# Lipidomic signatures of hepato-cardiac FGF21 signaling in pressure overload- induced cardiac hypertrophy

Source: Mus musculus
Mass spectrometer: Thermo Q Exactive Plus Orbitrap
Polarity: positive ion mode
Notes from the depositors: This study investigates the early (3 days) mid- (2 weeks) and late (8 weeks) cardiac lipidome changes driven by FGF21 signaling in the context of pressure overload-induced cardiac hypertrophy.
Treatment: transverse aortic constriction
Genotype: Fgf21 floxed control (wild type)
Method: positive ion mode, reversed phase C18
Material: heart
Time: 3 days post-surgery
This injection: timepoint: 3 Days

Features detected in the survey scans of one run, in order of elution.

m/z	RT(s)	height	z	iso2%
182.1904	88	7.0e4	-	-
398.3627	88	6.6e4	-	-
428.3728	89	8.3e5	1	-
520.3397	89	7.7e5	1	26
328.3206	89	1.4e5	-	-
746.5047	89	1.4e5	1	-
482.3604	90	1.4e6	1	3
412.3784	90	8.6e5	1	-
532.3375	90	1.6e5	1	-
420.3317	90	1.0e5	-	-
506.3606	90	8.7e4	-	-
448.3631	90	7.5e4	-	-
438.2978	90	1.3e6	1	-
414.3576	90	8.6e5	1	-
323.2400	90	1.7e5	-	-
486.3943	90	1.4e5	-	-
286.3101	91	3.0e5	1	-
460.2795	91	7.9e4	-	-
708.9537	92	3.9e5	2	-
356.3521	92	2.7e5	1	-
702.4792	92	1.7e5	1	-
394.3523	92	9.7e4	-	-
253.2523	92	7.8e4	-	-
508.3766	93	4.5e5	1	-
476.3142	93	3.4e5	1	32
536.3715	93	1.3e5	-	-
504.3444	93	8.3e4	-	-
468.3089	94	1.2e5	-	-
275.2368	94	7.7e4	-	-
239.2246	94	7.7e4	-	-
464.3139	95	6.2e5	1	-
440.3735	95	2.0e5	1	-
225.2089	95	1.6e5	-	-
658.4532	97	2.0e5	1	-
412.4258	97	1.0e5	-	-
650.4397	97	8.9e4	1	-
354.3365	97	8.9e4	-	-
473.2647	97	9.0e4	-	-
388.3937	98	9.4e5	1	3
664.4193	98	7.2e4	-	-
710.4433	99	2.0e5	3	-
432.2875	99	1.7e5	1	35
533.3343	99	1.2e5	-	-
1065.1612	99	7.1e4	2	-
421.4153	99	6.6e4	-	-
533.0836	100	9.4e4	2	-
614.4268	101	1.9e5	1	-
300.2894	102	4.5e5	1	-
195.1228	102	1.6e5	-	-
646.4162	102	7.0e4	-	-
372.3468	103	1.4e5	-	-
382.3676	103	1.2e5	-	-
672.5259	103	8.7e4	-	-
358.3675	104	4.8e5	1	-
312.3618	104	4.6e5	1	-
774.5930	104	6.8e4	-	-
628.4987	105	1.3e5	-	-
631.3299	105	1.0e5	-	-
625.3130	105	7.3e4	-	-
646.1646	105	7.3e4	-	-
206.1022	105	7.3e4	-	-
1069.7151	106	1.3e6	1	22
562.3258	106	9.9e5	1	7
543.3430	106	4.4e5	2	-
608.3915	106	4.3e5	1	-
627.4694	106	3.8e5	-	-
627.2927	106	2.7e5	-	-
184.0730	106	2.7e5	-	-
552.8293	106	2.6e5	2	-
592.3445	106	2.3e5	1	-
805.0247	106	2.3e5	-	-
657.4799	106	2.0e5	-	-
568.4078	106	1.8e5	-	-
614.3399	106	1.8e5	1	-
815.0131	106	1.5e5	-	-
570.3995	106	1.5e5	-	-
535.3539	106	1.4e5	2	-
626.2948	106	1.3e5	-	-
552.3300	106	1.1e5	-	-
554.3329	106	8.5e4	-	-
184.0716	106	8.0e4	-	-
730.5667	106	7.7e4	-	-
416.2491	106	7.7e4	-	-
298.1857	106	7.5e4	-	-
676.3103	106	7.0e4	-	-
232.1542	106	6.9e4	-	-
644.3189	106	6.7e4	-	-
568.3334	106	6.7e4	-	-
388.3928	108	1.3e6	1	-
506.3595	108	3.6e5	-	-
608.3225	108	3.6e5	1	-
584.4712	108	1.6e5	-	-
808.0335	108	1.6e5	-	-
622.4074	108	9.9e4	-	-
408.2931	108	8.9e4	-	-
426.3936	108	8.2e4	-	-
623.2868	108	7.7e4	-	-
843.9925	108	7.6e4	-	-
326.3046	109	3.3e5	1	-
287.2362	109	2.8e5	1	-
195.1227	109	1.7e5	-	-
649.2747	109	8.5e4	-	-
1198.5859	109	8.5e4	-	-
540.4457	110	1.9e5	-	-
354.3359	110	1.8e5	-	-
369.3832	110	1.4e5	-	-
362.2682	110	1.2e5	-	-
686.5407	110	1.1e5	-	-
399.3940	110	1.0e5	-	-
617.2641	110	1.0e5	-	-
412.3893	110	6.9e4	-	-
604.3109	110	6.6e4	-	-
550.3859	111	1.2e6	1	5
767.5563	111	3.2e5	-	-
261.2282	111	2.2e5	-	-
384.2814	111	1.9e5	2	-
723.5302	111	1.3e5	-	-
336.3253	111	8.0e4	-	-
554.1754	112	4.2e5	1	19
582.2068	112	3.2e5	1	26
371.1007	112	2.1e5	-	-
566.3456	112	9.6e4	-	-
504.3063	113	5.7e5	1	-
642.5152	113	1.3e5	-	-
472.3998	113	1.2e5	-	-
464.3133	113	9.1e4	-	-
355.3679	113	8.4e4	-	-
435.1816	113	6.8e4	-	-
400.3784	113	3.9e5	1	-
526.2871	113	1.9e5	-	-
496.4208	113	1.7e5	-	-
386.1648	113	1.0e5	-	-
440.4098	114	5.2e5	1	-
585.2712	114	1.9e5	1	-
396.3836	114	1.4e5	-	-
385.3788	115	8.4e4	-	-
370.3679	116	3.6e5	1	-
598.4896	116	1.4e5	-	-
438.3943	116	7.5e4	-	-
452.3949	117	1.5e5	-	-
239.2247	117	7.0e4	-	-
767.5579	118	4.1e5	1	-
282.2791	118	3.6e5	1	-
298.3468	118	1.2e5	-	-
352.2327	119	1.3e5	-	-
674.4398	119	9.8e4	-	-
691.5305	120	9.2e5	1	-
727.6017	120	7.4e5	1	-
415.2371	120	7.3e5	1	-
353.2664	120	5.1e5	1	-
713.5859	120	5.0e5	-	-
399.2593	120	3.5e5	1	-
745.5148	120	3.3e5	-	-
313.2737	120	3.0e5	-	-
483.2248	120	1.5e5	-	-
726.6050	120	1.5e5	-	-
554.4636	120	1.2e5	-	-
714.6062	120	1.2e5	-	-
425.2225	120	1.2e5	-	-
686.5735	120	9.3e4	-	-
437.1939	120	8.9e4	-	-
730.5682	120	8.1e4	-	-
331.2845	121	2.9e5	-	-
533.2806	121	7.5e4	-	-
348.3110	121	6.9e4	-	-
508.3769	122	9.3e4	-	-
696.5266	122	8.4e4	-	-
408.2592	122	7.0e4	-	-
290.1958	122	6.6e4	-	-
686.5423	123	1.1e5	-	-
444.3798	123	7.3e4	-	-
431.3847	124	1.5e5	-	-
510.4373	124	1.1e5	-	-
584.3954	125	2.3e5	1	-
652.5003	125	8.2e4	-	-
546.3714	126	3.6e5	1	-
560.3873	126	2.6e5	1	-
459.2657	126	1.3e5	-	-
642.5157	126	1.3e5	1	-
504.3248	126	1.0e5	-	-
850.5428	127	1.1e5	2	-
488.4101	127	9.3e4	1	-
804.8361	127	7.0e4	3	-
604.1294	128	1.0e5	2	-
538.3867	129	1.4e6	1	4
698.3401	129	4.0e5	1	-
740.3871	129	3.1e5	1	-
754.4030	129	2.1e5	1	-
670.3089	129	2.0e5	1	-
712.3556	129	1.5e5	1	-
653.2821	129	1.3e5	1	-
466.4095	129	1.1e5	-	-
608.4728	129	7.4e4	-	-
560.3692	129	7.4e4	-	-
510.3917	130	3.0e5	1	-
598.4886	130	1.4e5	-	-
682.3630	130	9.4e4	-	-
654.3318	130	8.6e4	-	-
466.3288	131	9.6e5	1	3
724.4100	131	8.5e4	1	-
